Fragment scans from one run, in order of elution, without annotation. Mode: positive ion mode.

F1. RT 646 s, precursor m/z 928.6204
strong, >50%:
928.6190
medium, 10-50%:
90.9647,133.0846,147.0780,218.1424,233.1938,303.9395,316.7936,924.0172
weak, <10%:
87.0370,171.1253,179.1230,215.0920,233.0741,248.9848,277.2051,278.2209,321.1179,343.1207,410.2960,453.9466,654.8719,674.5104,695.7064,721.4106,758.2708,758.4894,774.6569,801.5281,817.4416,831.4034,833.8226,867.6655,868.1243,871.9565,911.5762

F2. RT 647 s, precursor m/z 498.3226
strong, >50%:
495.3206
medium, 10-50%:
89.0607,121.0604,133.0876,158.9636,166.0926,177.1047,188.1173,212.1292,221.1507,232.1319,302.2306,304.1978,321.2463,365.2603,406.7290,433.2476,433.7585,487.3670,489.3155,496.3271
weak, <10%:
87.0457,131.0654,144.0736,199.1261,233.1314,238.1088,243.0668,259.2101,276.1546,276.2461,309.7701,391.2892,403.2367,407.2140,495.2372

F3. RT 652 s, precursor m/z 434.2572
strong, >50%:
434.2568
medium, 10-50%:
177.1117,415.2483,416.2471
weak, <10%:
103.0350,133.0840,149.0781,166.0829,173.8852,199.1207,215.0096,221.1379,236.2433,263.0664,281.0867,282.0770,359.7957,389.7927,404.9271,409.2917,417.2680,431.7580

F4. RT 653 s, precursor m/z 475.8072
strong, >50%:
89.0548,133.0845,199.1263,232.1413,459.2787,467.2974,475.8063
medium, 10-50%:
121.0743,134.0909,158.9624,177.1051,188.1055,201.1033,210.1103,211.1311,234.1884,255.1633,260.1609,261.1755,268.1479,271.1496,282.1841,285.8124,290.6784,301.7246,304.1961,322.2448,329.1884,401.7403,407.1947,409.7619,441.2138,453.3230,464.8165,473.2543,473.3284

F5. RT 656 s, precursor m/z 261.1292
strong, >50%:
261.1287
medium, 10-50%:
149.0163,238.9149
weak, <10%:
192.8843,219.8960,244.1218

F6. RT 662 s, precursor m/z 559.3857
strong, >50%:
133.0835,559.3889
medium, 10-50%:
89.0621,121.0670,134.0854,147.0811,165.0852,177.1076,209.1197,217.1718,221.1371,229.0683,233.1929,239.1570,277.2158,447.2628,449.2877,468.7056
weak, <10%:
90.0566,119.0458,166.0802,184.8878,189.0889,193.1235,238.9255,278.2184,321.2448,322.2476,324.2443,404.2380,409.3045,427.3121,442.1632,515.3797,538.4131,552.8603

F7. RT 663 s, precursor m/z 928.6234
strong, >50%:
233.1905,928.6123
medium, 10-50%:
89.0321,133.0825,147.0588,148.0381,175.1080,177.0953,181.0053,197.1422,238.8608,277.0719,277.2110,287.1536,300.1208,330.2490,370.8770,419.2244,441.3079,472.8577,529.3341,561.9161,595.3200,596.3353,622.9978,669.4094,678.8749,748.6628,757.4648,758.4939,759.4980,911.5822,913.6091,924.0049
weak, <10%:
283.0225,538.8198

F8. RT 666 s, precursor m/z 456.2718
strong, >50%:
456.2720
medium, 10-50%:
80.9447,89.0574,102.0612,150.0650,170.0879,199.0925,221.1357,232.0944,232.1297,254.1469,277.2138,282.9177,347.1646,348.2194,389.2154,407.2032,431.2094,443.2639,445.2826,445.7841
weak, <10%:
121.0624,144.0730,171.0668,188.0977,298.1583,302.1650,326.7068,335.9579,342.6975,356.0724,362.2400,363.1557,415.2440,438.2235,451.2389

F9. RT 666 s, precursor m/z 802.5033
strong, >50%:
802.5032
medium, 10-50%:
798.5532,799.5557
weak, <10%:
91.0583,175.0980,199.0887,213.1076,214.1141,233.1893,245.2836,271.1501,281.3129,287.1530,315.1786,349.1659,375.1919,376.2099,391.1923,419.2387,420.2117,437.2410,463.2476,479.2480,523.2679,551.3073,567.3013,606.4193,670.4161,717.9987,729.3950,742.1992,781.5139,799.4398,799.4901,799.6869,799.9733

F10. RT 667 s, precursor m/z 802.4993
strong, >50%:
802.5020
weak, <10%:
89.0537,124.9986,133.0849,171.0971,183.1202,199.0956,207.1364,215.0870,233.1913,246.1002,259.1130,271.1463,287.1456,303.1364,315.1860,331.1797,353.2173,375.2043,419.2271,429.9563,430.9301,431.3466,435.2253,436.2104,463.2503,463.3092,479.2433,523.2632,660.3732,729.3976,781.5096,798.5478,798.7576,799.5565,799.6448

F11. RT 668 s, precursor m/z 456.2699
strong, >50%:
456.2730
medium, 10-50%:
177.1102,199.1258,260.1603,445.2832,451.2279
weak, <10%:
89.0582,113.1267,133.0776,165.0945,175.0951,215.0809,223.0647,226.1150,232.1329,234.1841,253.1424,254.1442,287.1549,304.8897,375.2035,389.2273,394.2168,403.2532,407.2221,408.2043,415.2444,431.2572,441.3230,453.8002,454.2268

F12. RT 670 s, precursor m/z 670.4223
strong, >50%:
670.4240
weak, <10%:
133.0854,155.0641,177.1099,184.8855,188.0585,199.0937,233.1942,243.1179,262.1024,279.1252,287.1479,331.1733,347.1684,419.2191,435.2158,463.2436,475.7934,597.3414,666.4728,667.4683

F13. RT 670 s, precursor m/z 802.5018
strong, >50%:
802.5011
weak, <10%:
133.0885,150.9739,155.0518,156.0672,177.1138,183.0959,184.0812,227.1239,229.1069,233.1884,243.1154,245.0812,246.1028,277.2183,278.2221,287.1436,323.2524,331.1708,391.1947,436.2302,451.2338,464.2537,488.8596,523.2758,554.2746,568.2800,676.2062,729.3989,743.4230,786.6842,798.4739,798.5311,798.5760,798.6299,800.6038

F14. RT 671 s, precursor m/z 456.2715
strong, >50%:
456.2712
medium, 10-50%:
89.0551,121.0873,131.0878,166.0892,210.1038,212.1711,225.0513,226.1205,321.9394,389.7274,419.4216,435.2483,443.2442
weak, <10%:
80.9378,113.1378,146.9322,147.0746,155.0921,216.9197,260.1620,261.1223,277.2147,285.0075,304.1901,321.2392,322.2321,330.1709,348.1418,349.7245,385.9073,400.1474,415.2603,451.1826,452.2372,453.7879

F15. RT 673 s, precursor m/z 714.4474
strong, >50%:
714.4501
weak, <10%:
127.0319,139.0694,171.0620,215.0875,246.1049,257.1352,287.1442,288.1516,359.2094,391.1957,436.2183,463.2516,479.2462,537.3115,601.3190,610.2915,641.3492,642.3524,693.3962,710.5052,711.4902,712.5098

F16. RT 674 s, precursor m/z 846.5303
strong, >50%:
846.5303
weak, <10%:
87.0376,169.0839,171.0599,221.1442,227.1215,233.1902,243.1243,258.1342,262.1010,326.7326,331.1716,353.2356,359.2270,375.2083,390.8123,407.0977,419.2073,419.2360,432.9449,501.0661,561.9843,595.3124,609.3079,612.3066,687.2590,691.7139,708.1660,714.4583,741.4338,807.9731,809.0413,842.5659,842.6238,843.5682,844.5194

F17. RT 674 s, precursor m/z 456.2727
strong, >50%:
456.2725
medium, 10-50%:
89.0550,115.0738,133.0838,177.1079,210.1092,276.1559,277.2225,304.1886,389.2155
weak, <10%:
87.0389,144.0772,155.1003,166.0903,178.1164,188.1087,206.9196,209.0971,220.1264,232.1208,271.1531,278.2081,306.1216,314.1144,315.1686,326.2047,361.2329,385.8938,389.7260,437.2377,445.7793,451.2453,452.2404,453.7928

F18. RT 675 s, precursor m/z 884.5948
strong, >50%:
884.6002
medium, 10-50%:
89.0571,121.0595,131.0689,133.0855,221.1407,277.2169,713.4418
weak, <10%:
105.0511,117.0859,118.0688,122.0674,128.0495,134.0850,147.0782,164.1192,177.1210,186.0931,233.1801,243.1270,250.1665,278.2264,287.1527,305.9576,312.9172,322.8343,359.2029,361.2089,372.9106,511.1024,647.4316,692.4166,716.6510,817.4639,867.5673,880.5560

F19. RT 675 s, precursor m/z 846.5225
strong, >50%:
846.5275
weak, <10%:
87.0394,135.0583,147.0839,150.1361,177.1104,184.1412,199.0873,208.1379,228.1713,234.1976,247.1309,255.0050,275.1875,278.2272,287.1489,301.1606,331.1827,419.2294,426.3308,479.2375,507.2785,511.8918,523.2735,546.7134,595.3230,626.3992,696.5869,713.4492,773.4289,807.9935,808.0381,842.5818,843.5350,843.5823,844.6299

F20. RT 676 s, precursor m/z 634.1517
strong, >50%:
634.1501
medium, 10-50%:
225.0499,374.0995
weak, <10%:
89.0603,90.9740,165.0754,167.0514,169.0312,223.0613,224.0570,226.0449,226.0663,255.1379,266.0459,267.0023,286.0038,288.0098,297.0902,300.0595,301.0657,305.0160,355.0644,356.0771,357.0709,359.0677,361.0307,371.1025,373.0907,375.1037,387.2555,432.0925,434.0855,446.1149,493.3158,500.2966,632.3752

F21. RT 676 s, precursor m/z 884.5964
strong, >50%:
884.5913
medium, 10-50%:
89.0556,233.1911,277.2187,713.4409,867.5563,868.5604
weak, <10%:
87.0402,133.0098,134.0836,147.0759,149.0944,159.1182,160.9097,161.0692,161.1035,163.0721,175.0968,178.1203,199.0963,205.1080,235.2000,245.0395,252.8796,278.0551,307.1940,343.0138,435.2779,636.1437,671.1043,685.4265,708.3719,838.0046,869.5596,870.5620,882.4469

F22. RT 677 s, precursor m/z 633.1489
strong, >50%:
633.1479
medium, 10-50%:
224.0615,225.0362,281.0565,284.9987,301.0609,320.1805,357.0672,371.1059,373.0907,447.1172,630.9229
weak, <10%:
89.0575,103.0354,103.0734,224.0934,228.0333,229.0434,267.0078,284.0400,319.1222,342.0321,357.1111,358.0686,360.0244,360.0684,362.0541,372.0911,372.1100,430.8500,431.0684,446.1312,540.7693,545.0355,629.9160,630.4236

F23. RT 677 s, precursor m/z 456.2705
strong, >50%:
456.2708
medium, 10-50%:
133.0783,188.1028,389.2059,420.1052
weak, <10%:
89.0540,115.0524,121.0617,140.0628,144.0813,166.0910,178.9944,183.0952,191.0942,209.1311,215.0849,222.1391,232.1310,254.1407,255.0994,269.0699,277.2167,284.8196,303.1426,305.1483,319.1813,348.7184,366.7767,389.6965,390.7723,401.7540,404.7978,407.1986,445.7750,453.2452,453.7932

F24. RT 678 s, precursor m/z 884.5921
strong, >50%:
884.5931
medium, 10-50%:
233.1882,277.2199,867.5788
weak, <10%:
87.0393,89.0554,117.1021,133.0040,133.0677,133.0824,147.0825,150.0927,163.0794,165.0943,175.0923,177.1078,221.1386,229.1013,231.1496,252.8849,259.1972,265.1541,303.2367,304.2391,385.2274,406.2205,419.1279,464.2605,551.3156,713.4521,715.3807,766.2089,839.2748,845.5356,868.5255,868.5815

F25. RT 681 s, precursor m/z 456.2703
strong, >50%:
456.2654
medium, 10-50%:
89.0546,121.0639,122.0629,219.1237,232.1317,233.1950,277.2158,336.1805,339.2480,389.2093,389.7086,407.2072,445.2707
weak, <10%:
80.0484,87.0395,93.0663,113.1308,133.0774,177.1084,187.0821,227.1215,232.0912,250.8508,287.9638,327.9438,348.2283,363.2010,385.9479,450.7878,451.2305

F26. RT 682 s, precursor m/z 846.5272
strong, >50%:
846.5276
medium, 10-50%:
842.5740
weak, <10%:
87.0418,89.0431,177.1138,185.0770,199.0962,200.1042,215.0894,216.0996,227.1177,233.2146,243.1163,277.2136,278.2001,302.1520,302.9844,375.2090,391.2055,398.2935,401.2243,537.3289,587.4017,595.3471,607.3896,611.3433,617.8406,643.4219,676.0112,713.4409,714.6970,733.4166,808.0084,825.5594,843.6001,844.5806

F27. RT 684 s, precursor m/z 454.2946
strong, >50%:
451.2985
medium, 10-50%:
89.0600,95.0433,113.1251,133.0811,144.0736,166.0987,186.1157,188.1007,191.1162,199.0964,209.1203,210.1167,216.8356,218.0979,232.1268,247.8701,255.2328,284.8200,298.0757,314.1614,315.1812,348.2269,348.7444,365.2250,374.0370,389.7079,389.9118,390.2282,417.2401,432.2681,445.2845,445.7885,447.3191,452.3110,454.2920

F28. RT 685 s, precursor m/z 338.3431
strong, >50%:
338.3444
medium, 10-50%:
125.0923,144.0704,198.1815,321.3145
weak, <10%:
83.0835,86.0524,93.0665,97.0628,97.0967,109.0990,111.0791,111.1135,112.1157,114.0805,121.0937,133.0845,136.1098,151.1434,170.1517,184.1544,185.8879,194.8579,195.1719,200.9132,226.2241,230.9369,236.8655,237.2117,251.2281,254.1341,260.8641,265.2259,293.9857,303.3091,322.3163

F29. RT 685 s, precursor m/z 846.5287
strong, >50%:
846.5275
medium, 10-50%:
842.5704
weak, <10%:
89.0457,140.0703,155.0657,171.0579,199.0965,215.0763,234.1924,243.1209,259.1172,271.1623,273.1361,279.1574,317.2100,331.1672,419.2300,435.1966,443.2878,449.2976,464.1740,507.2773,523.2378,523.2772,554.3306,612.3268,625.3956,713.4490,773.4384,788.1907,795.1388,807.9865,808.0203,826.5649,843.5764,844.6016

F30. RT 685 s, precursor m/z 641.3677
strong, >50%:
641.3738
medium, 10-50%:
233.1886,571.8002,639.3705
weak, <10%:
89.0603,91.0518,165.0905,203.1766,204.9174,268.9182,274.8844,277.0573,285.0583,295.0281,305.1615,309.1924,312.8626,346.8000,368.9817,389.2156,479.1878,500.2792,500.8350,506.6649,515.2681,522.8140,522.8957,547.1659,549.6505,623.3705,633.3199,638.6849,639.3251

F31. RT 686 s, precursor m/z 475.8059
strong, >50%:
89.0554,133.0854,144.0741,348.7289,411.2344,459.2929,464.8208
medium, 10-50%:
121.0617,155.0997,163.1126,165.0883,188.0977,197.1859,199.0921,210.1133,225.1318,233.1781,243.1468,277.2123,303.2732,304.2133,307.0978,383.2318,384.9159,408.7516,409.4693,409.7307,410.9476,413.7422,419.2278,460.2948,465.3261,465.8058,468.2954,473.2406,473.3291

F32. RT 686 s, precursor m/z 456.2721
strong, >50%:
456.2744
medium, 10-50%:
102.0651,113.1317,121.0558,133.0787,166.0968,188.1089,304.1989,389.2178,445.2776,453.2818
weak, <10%:
144.0730,146.0871,165.0887,173.0762,177.1097,184.8858,193.1046,217.0588,232.1411,271.1498,273.1222,277.2159,286.8344,323.1252,358.8750,367.2037,406.2554,418.7588,437.4155,441.3268,448.7103,451.2375,454.2906

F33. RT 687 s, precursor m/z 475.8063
strong, >50%:
89.0559,277.2240,411.2342,464.8130
medium, 10-50%:
88.0446,133.0803,144.0719,147.0748,165.0868,174.0620,177.1111,184.8771,199.1252,209.1142,215.0900,221.1414,233.1896,234.1974,254.1457,292.1531,305.1686,326.2079,343.0185,356.3092,399.8054,408.7477,409.2409,409.7420,459.2859,467.2924,467.8058,473.7719,473.9523

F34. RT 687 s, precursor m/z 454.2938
strong, >50%:
451.2921
medium, 10-50%:
89.0564,133.0838,135.1190,144.0728,146.1678,147.0786,165.0955,166.9792,173.1001,178.1128,193.9863,215.0913,302.2230,304.1969,389.2156,419.2328,445.2766,445.7962,452.2987,452.3212
weak, <10%:
93.0647,134.0875,172.0837,207.0314,215.0725,233.1844,310.7872,389.7250,451.2233,454.3000

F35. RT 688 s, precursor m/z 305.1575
strong, >50%:
305.1571
medium, 10-50%:
303.1090,303.1392
weak, <10%:
84.0402,162.9080,163.9546,204.8725,214.9786,218.8642,250.8574,257.9025

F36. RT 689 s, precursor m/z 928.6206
strong, >50%:
928.6179
medium, 10-50%:
218.9187,233.1879,243.1163,669.4338,757.4681
weak, <10%:
91.0523,117.0892,119.0454,131.0442,133.0814,165.0911,184.8864,259.1909,261.2268,277.0667,277.2150,324.8961,345.8245,354.9397,361.2285,375.2061,391.8003,472.7587,527.3044,553.3018,609.8269,611.2443,714.4450,729.5019,762.6784,787.8829,810.5968,845.0829,867.1801,924.2775

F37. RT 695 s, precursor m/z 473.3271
strong, >50%:
133.0854
medium, 10-50%:
80.9434,89.0576,95.0814,121.0611,135.1185,147.0791,150.0628,163.0965,165.0920,177.1102,188.1098,233.1581,233.1911,254.1368,265.1231,271.1493,277.2177,298.1661,299.0621,348.2224,349.2367,359.2124,360.2110,361.1902,379.8272,411.2325,411.7253,412.7960,416.2648,419.2329,465.3168,467.3031,471.3114,471.3310,471.4405

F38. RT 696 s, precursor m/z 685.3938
strong, >50%:
685.3983
medium, 10-50%:
683.4056
weak, <10%:
117.0698,147.0786,185.0732,199.0593,251.0436,258.8790,298.8990,328.7494,332.8149,346.8106,377.2265,397.2177,410.8519,437.2399,456.1838,532.7909,536.0835,543.0630,559.2367,571.4518,576.3063,580.6803,581.3855,591.3926,620.0723,622.9429,624.8189,625.4030,627.4140,664.4615,683.7733

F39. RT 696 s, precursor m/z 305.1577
strong, >50%:
305.1567
weak, <10%:
123.0550,158.9538,173.0936,245.8475,254.8833,284.8175,300.8854,303.0949

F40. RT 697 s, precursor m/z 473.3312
strong, >50%:
89.0590,133.0833
medium, 10-50%:
135.1129,147.0739,155.0992,165.0918,177.1118,177.2300,199.1445,221.1477,231.2055,232.1289,233.1785,233.2015,242.9059,277.2114,278.2094,295.7012,315.1850,321.2483,326.2264,345.7482,359.2094,360.2125,409.7562,411.2378,412.2347,456.7874,459.2872,464.8177,465.3211,467.2863,471.3399,473.3313

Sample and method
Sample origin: Citrus sinensis
Acquired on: maXis 4G
Run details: extract: ethanol (100%); material: leaf
Study: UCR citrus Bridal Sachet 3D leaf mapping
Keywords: citrus, orange, HLB, greening, leaf
